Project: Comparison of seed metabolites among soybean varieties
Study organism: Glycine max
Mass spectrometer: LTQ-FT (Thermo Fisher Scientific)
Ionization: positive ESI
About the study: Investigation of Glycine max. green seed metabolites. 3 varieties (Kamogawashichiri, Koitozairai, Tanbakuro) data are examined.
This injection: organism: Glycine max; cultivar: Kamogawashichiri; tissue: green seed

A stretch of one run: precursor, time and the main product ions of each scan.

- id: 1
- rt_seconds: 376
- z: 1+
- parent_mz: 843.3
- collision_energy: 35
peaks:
827.2 [128], 681.9 [69], 681.0 [1000], 565.1 [70], 505.0 [143], 504.2 [94],
487.1 [352], 486.1 [127], 343.0 [50], 324.8 [181]

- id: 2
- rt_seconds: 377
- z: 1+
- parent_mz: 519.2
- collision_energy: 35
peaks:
177.1 [1000]

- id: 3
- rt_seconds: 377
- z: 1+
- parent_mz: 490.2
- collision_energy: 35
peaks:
148.1 [1000]

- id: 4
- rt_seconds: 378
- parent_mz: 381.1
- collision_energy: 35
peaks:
314.0 [126], 313.0 [152], 311.9 [1000], 219.1 [56]

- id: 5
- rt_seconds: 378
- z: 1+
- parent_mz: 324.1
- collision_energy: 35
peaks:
269.3 [96], 268.2 [561], 204.0 [114], 177.1 [1000], 151.8 [942], 148.0 [312],
134.2 [42]

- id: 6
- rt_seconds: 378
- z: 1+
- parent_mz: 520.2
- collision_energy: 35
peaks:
178.1 [49], 177.0 [1000]

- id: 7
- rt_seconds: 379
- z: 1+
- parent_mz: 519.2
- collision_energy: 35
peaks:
177.1 [1000]

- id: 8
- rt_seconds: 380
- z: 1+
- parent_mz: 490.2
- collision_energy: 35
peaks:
148.1 [1000], 147.4 [68]

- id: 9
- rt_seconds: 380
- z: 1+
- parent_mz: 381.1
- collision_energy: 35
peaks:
314.1 [110], 313.1 [162], 312.0 [1000], 219.2 [40], 201.0 [51]

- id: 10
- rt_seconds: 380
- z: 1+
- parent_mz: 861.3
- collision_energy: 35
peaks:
684.6 [107], 518.9 [1000], 356.8 [55]

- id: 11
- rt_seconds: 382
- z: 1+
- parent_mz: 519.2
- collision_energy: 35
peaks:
177.0 [1000]

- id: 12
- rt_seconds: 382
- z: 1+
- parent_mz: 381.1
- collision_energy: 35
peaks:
314.1 [116], 313.1 [176], 311.9 [1000], 219.1 [57], 201.2 [58]

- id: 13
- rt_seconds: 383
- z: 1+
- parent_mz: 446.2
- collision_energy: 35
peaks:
342.7 [137], 325.0 [777], 324.3 [136], 306.9 [144], 288.9 [455], 284.1 [1000],
283.5 [412], 266.0 [758], 258.9 [149], 163.0 [244]

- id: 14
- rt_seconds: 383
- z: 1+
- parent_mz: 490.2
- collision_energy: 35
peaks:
148.1 [1000]

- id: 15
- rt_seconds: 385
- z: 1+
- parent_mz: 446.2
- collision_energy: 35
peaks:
324.9 [819], 307.0 [117], 288.9 [380], 284.1 [1000], 283.4 [121], 266.1 [957],
265.4 [134], 163.0 [176], 145.2 [115], 127.1 [128]

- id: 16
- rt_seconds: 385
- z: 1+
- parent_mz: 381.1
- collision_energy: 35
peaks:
314.1 [72], 313.0 [125], 312.0 [1000], 219.1 [50], 201.0 [46]

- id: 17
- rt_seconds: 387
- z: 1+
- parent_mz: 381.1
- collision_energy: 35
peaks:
314.2 [80], 313.0 [116], 312.0 [1000], 219.1 [111], 201.1 [111]

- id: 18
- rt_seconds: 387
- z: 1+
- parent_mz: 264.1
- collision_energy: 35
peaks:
246.1 [1000], 228.1 [243]

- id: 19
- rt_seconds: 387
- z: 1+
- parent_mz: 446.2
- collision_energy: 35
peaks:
428.3 [99], 399.0 [82], 325.0 [601], 306.9 [127], 289.0 [426], 283.9 [1000],
266.0 [625], 259.1 [258], 162.8 [150], 144.8 [74]

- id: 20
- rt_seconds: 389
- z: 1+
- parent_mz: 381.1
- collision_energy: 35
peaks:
314.1 [61], 313.2 [123], 312.1 [1000], 311.0 [44], 219.0 [122], 201.1 [127]

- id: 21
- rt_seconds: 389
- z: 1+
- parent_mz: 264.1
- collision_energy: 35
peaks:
246.1 [1000], 228.1 [241]

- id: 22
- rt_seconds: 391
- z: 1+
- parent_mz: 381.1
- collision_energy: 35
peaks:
314.1 [98], 313.0 [84], 312.0 [1000], 219.2 [72], 201.1 [71]

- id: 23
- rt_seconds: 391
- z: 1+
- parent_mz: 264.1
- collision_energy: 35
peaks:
246.1 [1000], 228.1 [222]

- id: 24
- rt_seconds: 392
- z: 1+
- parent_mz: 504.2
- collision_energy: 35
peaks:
325.1 [88], 162.1 [1000], 144.2 [59]

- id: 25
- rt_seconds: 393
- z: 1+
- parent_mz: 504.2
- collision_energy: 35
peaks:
325.0 [99], 162.0 [1000], 144.1 [58]

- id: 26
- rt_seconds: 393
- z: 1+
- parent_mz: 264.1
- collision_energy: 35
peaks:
246.1 [1000], 228.1 [250]

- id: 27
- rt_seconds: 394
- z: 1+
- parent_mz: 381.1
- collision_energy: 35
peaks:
314.1 [127], 313.0 [119], 312.0 [1000], 311.0 [76], 201.0 [52]

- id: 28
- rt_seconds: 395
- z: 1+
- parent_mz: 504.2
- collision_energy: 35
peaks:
325.0 [42], 162.1 [1000], 144.1 [65]

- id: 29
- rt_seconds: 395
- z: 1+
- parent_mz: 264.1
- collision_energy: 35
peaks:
246.0 [1000], 228.2 [242]

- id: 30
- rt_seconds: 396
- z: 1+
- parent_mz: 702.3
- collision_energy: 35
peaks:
581.2 [61], 522.5 [447], 521.8 [200], 360.7 [554], 359.7 [407], 343.2 [1000],
342.4 [121], 325.0 [134]

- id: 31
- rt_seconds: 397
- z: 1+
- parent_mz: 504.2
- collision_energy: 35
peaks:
162.1 [1000], 161.3 [58], 144.2 [54]

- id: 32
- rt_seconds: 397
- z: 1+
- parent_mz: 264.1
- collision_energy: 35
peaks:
246.1 [1000], 228.1 [250]

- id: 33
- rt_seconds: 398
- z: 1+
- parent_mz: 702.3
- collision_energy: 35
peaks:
523.0 [248], 522.4 [193], 504.5 [872], 360.9 [223], 360.2 [1000], 359.3 [871],
343.1 [202], 342.4 [779], 324.5 [614], 276.1 [338]

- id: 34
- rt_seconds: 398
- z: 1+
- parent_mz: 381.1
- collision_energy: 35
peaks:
314.1 [101], 313.0 [145], 311.9 [1000], 219.1 [42]

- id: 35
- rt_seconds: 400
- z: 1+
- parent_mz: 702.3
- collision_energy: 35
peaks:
656.9 [477], 522.8 [790], 522.0 [246], 504.8 [378], 486.9 [282], 408.9 [277],
360.4 [770], 359.7 [1000], 342.9 [562], 325.0 [281]

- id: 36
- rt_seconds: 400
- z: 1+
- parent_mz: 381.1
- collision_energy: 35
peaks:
314.0 [112], 313.0 [157], 311.9 [1000]

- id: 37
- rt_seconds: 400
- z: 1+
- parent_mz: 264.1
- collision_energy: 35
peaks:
246.1 [1000], 228.0 [267]

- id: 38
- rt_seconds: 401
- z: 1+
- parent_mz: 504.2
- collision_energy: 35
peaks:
324.9 [71], 162.2 [1000], 161.5 [91], 144.2 [73]

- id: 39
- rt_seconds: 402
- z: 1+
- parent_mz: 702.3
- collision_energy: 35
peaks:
570.5 [178], 522.6 [384], 521.8 [147], 504.5 [310], 360.8 [191], 360.0 [1000],
358.3 [335], 342.9 [646], 341.3 [151], 325.0 [288]

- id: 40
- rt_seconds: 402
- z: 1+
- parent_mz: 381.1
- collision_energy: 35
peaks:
314.0 [82], 313.0 [130], 311.9 [1000], 219.1 [58], 201.0 [50]

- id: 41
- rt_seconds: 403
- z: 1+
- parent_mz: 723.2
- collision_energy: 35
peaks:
381.2 [1000]

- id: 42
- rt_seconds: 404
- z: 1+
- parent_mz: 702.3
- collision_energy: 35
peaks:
522.8 [509], 522.0 [326], 505.1 [355], 504.1 [223], 375.5 [271], 360.0 [716],
359.3 [1000], 358.2 [616], 342.8 [863], 324.9 [378]

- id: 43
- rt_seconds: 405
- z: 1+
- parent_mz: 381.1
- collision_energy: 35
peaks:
314.1 [125], 313.0 [143], 311.9 [1000], 219.1 [56], 201.1 [64]

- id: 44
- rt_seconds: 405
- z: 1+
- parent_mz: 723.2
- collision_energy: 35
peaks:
381.1 [1000]

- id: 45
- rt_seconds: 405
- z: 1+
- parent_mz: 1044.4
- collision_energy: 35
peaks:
833.4 [1000], 822.6 [458], 660.1 [89], 504.6 [579], 342.7 [694]

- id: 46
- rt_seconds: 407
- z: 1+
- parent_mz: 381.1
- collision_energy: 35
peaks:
314.1 [99], 313.0 [108], 312.0 [1000], 201.0 [52]

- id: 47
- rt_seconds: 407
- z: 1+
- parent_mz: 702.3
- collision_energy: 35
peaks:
522.6 [111], 504.4 [213], 360.4 [553], 359.3 [1000], 358.3 [806], 342.8 [247],
302.2 [55], 289.0 [74], 245.1 [91], 227.1 [47]

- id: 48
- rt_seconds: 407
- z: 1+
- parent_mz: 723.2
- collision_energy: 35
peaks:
559.2 [78], 523.3 [46], 381.2 [1000], 359.1 [90], 358.3 [64]

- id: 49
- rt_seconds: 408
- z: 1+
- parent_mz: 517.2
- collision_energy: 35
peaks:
175.2 [1000]

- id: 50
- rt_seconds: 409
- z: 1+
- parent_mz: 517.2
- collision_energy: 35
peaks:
175.2 [1000]

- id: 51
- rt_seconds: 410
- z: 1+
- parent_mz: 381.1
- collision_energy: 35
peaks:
314.0 [88], 313.1 [164], 312.0 [1000]

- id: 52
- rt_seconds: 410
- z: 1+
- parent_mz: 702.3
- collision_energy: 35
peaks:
683.3 [76], 562.0 [92], 522.8 [287], 375.1 [72], 360.1 [303], 359.3 [257],
358.3 [1000], 342.3 [138], 324.8 [141], 288.6 [149]

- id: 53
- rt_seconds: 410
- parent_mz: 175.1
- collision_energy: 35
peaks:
158.1 [42], 157.0 [199], 130.1 [41], 129.1 [583], 128.3 [63], 113.2 [70],
112.2 [1000]

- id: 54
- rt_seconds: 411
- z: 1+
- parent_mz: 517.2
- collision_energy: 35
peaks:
175.2 [785], 174.1 [1000]

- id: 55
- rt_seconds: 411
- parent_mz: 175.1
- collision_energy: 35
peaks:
158.1 [42], 157.1 [203], 130.1 [57], 129.1 [579], 128.1 [237], 113.1 [65],
112.1 [1000]

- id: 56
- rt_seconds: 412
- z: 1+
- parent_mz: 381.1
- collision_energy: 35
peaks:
364.3 [92], 314.1 [108], 313.1 [124], 312.0 [1000], 267.1 [60], 249.1 [50]

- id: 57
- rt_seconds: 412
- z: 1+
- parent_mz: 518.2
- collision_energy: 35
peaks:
499.2 [65], 393.9 [53], 384.0 [48], 346.1 [63], 230.3 [59], 219.2 [62],
176.1 [112], 175.1 [1000], 174.0 [894]

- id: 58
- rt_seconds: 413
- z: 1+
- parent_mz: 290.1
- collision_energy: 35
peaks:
272.2 [89], 201.2 [57], 175.2 [52], 162.1 [60], 161.1 [1000], 143.1 [73]

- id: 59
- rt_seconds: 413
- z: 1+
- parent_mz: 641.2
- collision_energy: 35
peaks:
623.2 [148], 513.2 [111], 512.2 [728], 494.2 [40], 384.2 [132], 383.2 [1000]

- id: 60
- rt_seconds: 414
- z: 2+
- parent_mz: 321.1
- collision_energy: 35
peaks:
513.2 [91], 512.1 [541], 384.2 [158], 383.2 [895], 312.5 [474], 289.8 [253],
256.8 [1000], 193.2 [280], 191.2 [175], 130.0 [710]

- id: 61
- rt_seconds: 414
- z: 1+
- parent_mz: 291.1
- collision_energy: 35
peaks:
272.2 [70], 201.1 [52], 162.1 [73], 161.1 [1000], 143.2 [66]

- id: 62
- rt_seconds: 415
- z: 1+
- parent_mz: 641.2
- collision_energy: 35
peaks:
624.3 [44], 623.2 [145], 513.3 [114], 512.2 [711], 494.2 [52], 384.2 [135],
383.1 [1000]

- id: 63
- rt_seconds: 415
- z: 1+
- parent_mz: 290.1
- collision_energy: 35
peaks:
272.3 [75], 201.1 [54], 162.2 [56], 161.1 [1000], 143.2 [68]

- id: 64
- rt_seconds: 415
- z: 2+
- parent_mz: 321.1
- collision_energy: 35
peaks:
512.2 [427], 384.3 [112], 383.2 [656], 313.2 [95], 312.5 [343], 289.8 [237],
256.7 [858], 193.2 [1000], 176.1 [126], 130.0 [595]

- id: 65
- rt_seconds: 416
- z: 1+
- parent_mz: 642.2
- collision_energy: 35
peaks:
624.2 [49], 623.2 [158], 514.2 [66], 513.2 [173], 512.2 [945], 494.3 [45],
385.2 [102], 384.2 [178], 383.2 [1000]

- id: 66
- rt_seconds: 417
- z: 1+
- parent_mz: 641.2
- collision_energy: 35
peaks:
623.2 [141], 513.2 [91], 512.2 [716], 494.2 [47], 384.1 [131], 383.2 [1000]

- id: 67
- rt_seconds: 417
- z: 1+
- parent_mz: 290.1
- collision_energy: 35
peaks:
272.2 [77], 201.1 [58], 162.2 [60], 161.1 [1000], 143.2 [76]

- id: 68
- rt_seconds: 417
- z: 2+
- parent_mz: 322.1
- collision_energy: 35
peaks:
512.2 [90], 383.2 [111], 312.4 [75], 304.2 [66], 256.7 [169], 194.1 [74],
193.1 [1000], 176.1 [124], 158.1 [59], 130.0 [105]

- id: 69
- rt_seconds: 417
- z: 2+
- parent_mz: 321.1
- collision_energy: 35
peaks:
512.2 [70], 383.1 [123], 312.7 [80], 304.1 [71], 256.7 [132], 233.1 [48],
193.1 [1000], 176.2 [141], 158.0 [90], 130.1 [112]

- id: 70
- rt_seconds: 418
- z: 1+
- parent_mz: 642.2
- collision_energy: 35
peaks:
624.3 [51], 623.2 [166], 514.2 [63], 513.2 [163], 512.2 [925], 385.2 [91],
384.2 [164], 383.1 [1000]

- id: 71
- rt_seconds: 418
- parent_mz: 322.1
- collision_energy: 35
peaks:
304.2 [70], 256.7 [65], 233.2 [47], 194.2 [63], 193.1 [1000], 176.2 [124],
158.0 [68], 130.1 [51]

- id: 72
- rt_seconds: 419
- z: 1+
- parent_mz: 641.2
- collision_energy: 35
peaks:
624.3 [49], 623.2 [187], 513.2 [112], 512.1 [686], 494.2 [55], 423.2 [49],
384.2 [170], 383.2 [1000]

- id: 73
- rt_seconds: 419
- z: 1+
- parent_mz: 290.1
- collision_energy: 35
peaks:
272.3 [64], 201.2 [50], 162.2 [63], 161.1 [1000], 143.1 [72]

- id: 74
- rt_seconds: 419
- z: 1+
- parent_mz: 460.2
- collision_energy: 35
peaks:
364.4 [136], 361.4 [133], 345.2 [187], 324.9 [763], 298.1 [1000], 289.1 [416],
280.3 [491], 279.7 [756], 245.3 [331], 163.1 [218]

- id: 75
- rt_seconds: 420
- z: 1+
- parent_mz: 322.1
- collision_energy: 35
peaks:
304.1 [60], 194.1 [84], 193.1 [1000], 176.1 [134], 158.0 [64]

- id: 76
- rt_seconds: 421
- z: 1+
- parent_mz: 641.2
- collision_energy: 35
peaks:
624.3 [44], 623.2 [152], 513.3 [101], 512.1 [670], 494.3 [41], 384.3 [138],
383.2 [1000]

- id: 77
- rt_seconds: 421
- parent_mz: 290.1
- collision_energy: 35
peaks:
272.1 [77], 201.1 [50], 162.2 [55], 161.1 [1000], 143.2 [70]

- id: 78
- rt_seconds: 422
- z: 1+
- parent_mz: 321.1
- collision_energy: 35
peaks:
304.1 [70], 256.8 [42], 233.2 [51], 193.1 [1000], 176.1 [130], 158.1 [84]

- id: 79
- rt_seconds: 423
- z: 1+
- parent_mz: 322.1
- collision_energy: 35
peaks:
304.2 [63], 233.2 [44], 194.1 [60], 193.0 [1000], 176.1 [126], 158.1 [71]

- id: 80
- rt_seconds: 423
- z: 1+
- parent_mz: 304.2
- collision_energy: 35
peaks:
286.2 [61], 215.1 [63], 176.2 [79], 175.1 [1000]

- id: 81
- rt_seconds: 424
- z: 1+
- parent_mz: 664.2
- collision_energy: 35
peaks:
642.3 [87], 641.3 [397], 543.2 [69], 542.0 [720], 525.2 [113], 524.2 [1000],
492.0 [178], 428.0 [96], 322.2 [223], 321.4 [108]

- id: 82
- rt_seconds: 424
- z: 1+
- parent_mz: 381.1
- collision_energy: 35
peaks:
314.0 [101], 313.1 [142], 312.0 [1000], 311.2 [93]

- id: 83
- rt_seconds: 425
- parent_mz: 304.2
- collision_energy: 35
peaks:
286.1 [61], 215.2 [70], 176.2 [74], 175.2 [1000]

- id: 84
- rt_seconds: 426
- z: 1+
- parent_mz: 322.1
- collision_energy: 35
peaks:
304.1 [64], 233.1 [44], 194.1 [66], 193.1 [1000], 176.1 [119], 158.0 [62]

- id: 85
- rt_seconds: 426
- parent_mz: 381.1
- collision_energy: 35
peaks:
314.1 [110], 313.1 [141], 312.0 [1000]

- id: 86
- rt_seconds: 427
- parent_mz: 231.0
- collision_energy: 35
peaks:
214.2 [104], 213.2 [86], 212.3 [318], 186.1 [368], 185.2 [222], 143.2 [93],
142.1 [1000], 124.3 [115], 114.1 [98], 70.3 [77]

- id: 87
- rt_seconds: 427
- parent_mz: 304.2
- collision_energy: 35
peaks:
286.2 [65], 215.2 [77], 176.2 [81], 175.1 [1000]

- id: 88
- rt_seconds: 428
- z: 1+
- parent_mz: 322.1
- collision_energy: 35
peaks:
304.1 [49], 233.2 [47], 194.1 [58], 193.1 [1000], 176.1 [106], 158.0 [62]

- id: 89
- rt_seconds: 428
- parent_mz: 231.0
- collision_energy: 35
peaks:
214.3 [394], 213.2 [236], 212.4 [274], 194.2 [178], 186.2 [464], 170.0 [252],
143.0 [238], 142.1 [1000], 114.3 [176], 86.2 [361]

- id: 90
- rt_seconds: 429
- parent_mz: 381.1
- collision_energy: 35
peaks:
314.1 [100], 313.0 [135], 311.9 [1000]

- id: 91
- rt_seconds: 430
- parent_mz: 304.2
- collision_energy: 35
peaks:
286.2 [67], 215.1 [82], 176.2 [67], 175.1 [1000]

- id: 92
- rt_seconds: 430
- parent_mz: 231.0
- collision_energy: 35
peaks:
213.3 [193], 211.9 [235], 186.1 [389], 185.2 [95], 170.1 [122], 143.2 [153],
142.2 [1000], 124.1 [103], 114.2 [95], 70.0 [89]

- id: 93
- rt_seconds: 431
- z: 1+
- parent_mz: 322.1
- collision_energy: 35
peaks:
304.2 [59], 256.7 [46], 194.2 [64], 193.1 [1000], 176.1 [120], 158.1 [62]

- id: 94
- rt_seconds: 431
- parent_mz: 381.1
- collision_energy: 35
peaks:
314.1 [86], 313.1 [103], 312.0 [1000]

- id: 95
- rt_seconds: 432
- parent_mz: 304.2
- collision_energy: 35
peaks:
286.2 [63], 215.1 [71], 176.2 [64], 175.1 [1000], 157.1 [42]

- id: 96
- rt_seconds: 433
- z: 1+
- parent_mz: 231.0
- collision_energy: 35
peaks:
214.2 [344], 213.3 [570], 212.5 [494], 186.3 [383], 185.4 [185], 170.0 [349],
160.3 [227], 150.2 [191], 142.1 [1000], 126.3 [160]

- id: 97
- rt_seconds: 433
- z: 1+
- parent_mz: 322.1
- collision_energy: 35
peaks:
304.2 [55], 194.1 [61], 193.1 [1000], 176.1 [147], 158.2 [59]

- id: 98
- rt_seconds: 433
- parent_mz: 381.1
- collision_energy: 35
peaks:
314.1 [110], 313.0 [139], 311.9 [1000]

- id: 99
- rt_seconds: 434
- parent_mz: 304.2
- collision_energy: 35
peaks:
286.2 [73], 215.1 [85], 176.2 [75], 175.1 [1000]

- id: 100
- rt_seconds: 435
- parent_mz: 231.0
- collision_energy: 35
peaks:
213.2 [148], 212.1 [374], 194.0 [257], 186.1 [239], 183.1 [127], 143.2 [276],
142.1 [1000], 115.1 [124], 86.1 [127], 70.0 [224]
